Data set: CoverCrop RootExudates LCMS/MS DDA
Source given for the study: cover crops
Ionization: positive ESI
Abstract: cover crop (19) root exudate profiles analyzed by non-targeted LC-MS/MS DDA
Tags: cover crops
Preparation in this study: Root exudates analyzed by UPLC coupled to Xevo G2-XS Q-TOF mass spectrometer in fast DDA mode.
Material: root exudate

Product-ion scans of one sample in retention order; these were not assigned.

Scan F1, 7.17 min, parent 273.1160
strong (>30%): 100.082 100.075 101.078
medium (5-30%): 255.256 101.083 232.114 210.145 70.064 192.173 255.243 143.085 202.079 142.083 171.076

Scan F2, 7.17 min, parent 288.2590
strong (>30%): 106.087 88.076
medium (5-30%): 288.262 242.247 242.259 274.120 107.090
weak (<5%): 55.058 132.047 133.035 116.066 70.073 185.093 71.084

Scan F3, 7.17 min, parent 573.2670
strong (>30%): 573.273
medium (5-30%): 556.279 556.846 319.108 528.245 423.154 265.111 408.293 514.239 444.130 467.268 303.095 99.040 532.223

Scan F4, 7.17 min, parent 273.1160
strong (>30%): 100.076 101.079 255.255
medium (5-30%): 102.084 70.066 256.260 255.242 148.124 91.053
weak (<5%): 157.101 193.092 173.136 56.052 157.114

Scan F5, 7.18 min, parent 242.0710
strong (>30%): 227.075 199.135 213.081 209.125
medium (5-30%): 224.142 185.120 171.054 159.032 208.112 212.054 199.052 93.992 186.093 226.071

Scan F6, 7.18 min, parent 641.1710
strong (>30%): 435.131 493.171 287.115 435.101 554.306 599.048 591.976 229.077 390.700
medium (5-30%): 395.062 229.068 516.240 436.132 411.190

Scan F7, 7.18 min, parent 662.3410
strong (>30%): 207.068 247.105 265.108 567.761 399.826 586.351 427.158 149.019 465.127 555.230
medium (5-30%): 438.264 441.759 580.754 645.399

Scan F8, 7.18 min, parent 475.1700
strong (>30%): 247.058
medium (5-30%): 324.760 389.031 229.145 393.116 308.099 397.319 122.068 366.720 406.194 415.242 236.138 364.092 366.187

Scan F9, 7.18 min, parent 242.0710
strong (>30%): 199.136 227.075 185.122 184.118
medium (5-30%): 213.095 224.144 154.065 208.110 224.156 214.085 149.105 153.073 228.083 214.168

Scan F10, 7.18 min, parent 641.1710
strong (>30%): 435.120 435.137 624.490
medium (5-30%): 435.099 493.160 286.178 436.128 287.110 497.771 559.419 269.098 425.145 129.116 257.153

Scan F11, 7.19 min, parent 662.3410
strong (>30%): 265.111 207.067
medium (5-30%): 151.081 538.931 633.362 449.249 653.390 324.153 435.244 654.455 207.074 633.825 645.217 233.042

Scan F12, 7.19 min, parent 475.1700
strong (>30%): 247.060 475.172 458.228
medium (5-30%): 122.075 112.113 229.139 364.092 457.341 309.092 229.055 158.118 207.064 149.024 125.096

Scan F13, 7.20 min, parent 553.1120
strong (>30%): 229.049 207.063 395.071 435.108
medium (5-30%): 268.149 413.123 230.054 396.080 396.321 453.121 462.207 464.284 329.133 133.090

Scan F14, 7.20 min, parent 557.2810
strong (>30%): 188.110 528.788 114.100 462.307 520.228 385.086 475.225 190.071 334.288 307.171 511.328 181.093 240.236 267.214

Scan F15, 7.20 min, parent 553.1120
strong (>30%): 229.046 207.069
medium (5-30%): 395.082 413.125 453.118 435.101 149.027 171.000 230.056 403.234 149.020 265.116 456.502 436.116

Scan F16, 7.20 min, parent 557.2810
strong (>30%): 114.093 163.087 168.110 385.094 263.133 513.288 291.034 411.326 516.760 279.100 459.275 528.273 327.093 334.164

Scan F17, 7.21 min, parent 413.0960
strong (>30%): 297.040 149.023 189.057 297.056
medium (5-30%): 207.067 373.143 298.045 281.061 307.167 355.083 190.049 150.026 129.075 133.020

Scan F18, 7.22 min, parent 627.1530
strong (>30%): 179.037 435.106 619.452 149.026 341.054 355.079 265.100 471.167 207.070 470.887 229.057 229.049 545.154 403.965

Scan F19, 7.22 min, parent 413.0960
strong (>30%): 297.041 149.023 189.051
medium (5-30%): 297.056 207.061 189.069 355.076 111.058 395.237 298.043 261.153 213.954 190.054 276.173

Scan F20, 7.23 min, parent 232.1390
strong (>30%): 105.070
medium (5-30%): 91.056 106.070 145.106 190.133 216.096 186.129 130.073 159.081 162.089 214.053
weak (<5%): 133.105 186.098 164.078

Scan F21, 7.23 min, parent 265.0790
strong (>30%): 149.022 149.029 223.119
medium (5-30%): 121.032 150.033 196.116 237.160 223.104 166.082 251.178 205.108 150.103 219.118 81.075

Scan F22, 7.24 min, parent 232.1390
strong (>30%): 105.069
medium (5-30%): 105.078 91.058 151.015 130.933 217.095 174.098 145.100 217.080 121.104 133.066 186.130 115.046 81.031

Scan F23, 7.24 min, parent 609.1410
strong (>30%): 179.032 265.107 385.090
medium (5-30%): 207.067 157.050 453.109 453.125 229.052 266.113 605.508 454.111 386.106 149.022 248.264

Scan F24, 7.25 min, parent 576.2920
strong (>30%): 534.267 299.182 99.043 90.065 325.236 376.146 151.119 429.195 519.173 207.068 179.154 157.086 393.096 356.084

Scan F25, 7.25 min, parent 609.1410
strong (>30%): 265.109 179.032 385.094 453.120
medium (5-30%): 179.024 179.041 149.024 157.051 207.064 207.074 229.047 386.091 180.036
weak (<5%): 266.115

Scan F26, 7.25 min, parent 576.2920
strong (>30%): 507.267 539.616 420.263 419.236 559.282 99.047 161.104 490.276 294.131 519.201 472.163 299.203 558.339 574.007

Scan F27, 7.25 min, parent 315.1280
strong (>30%): 131.056 185.094 146.061 145.064 234.177 151.090 275.169 210.055 233.168 92.052 161.060 124.082 231.141 299.344

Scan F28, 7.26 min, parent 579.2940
strong (>30%): 521.833 81.072 529.314 497.157 109.078 326.227 550.291 371.116 281.222 409.351 533.272 442.867 252.140 381.201

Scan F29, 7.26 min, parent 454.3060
strong (>30%): 290.212
medium (5-30%): 290.227 373.142 291.208 190.131 291.220 439.366 454.307
weak (<5%): 401.091 201.984 413.192 427.283

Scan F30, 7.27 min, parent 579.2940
strong (>30%): 550.279 494.843 357.346 461.281 538.280 207.145 245.116 268.264 371.713 390.217 355.191 265.106 316.083 109.066
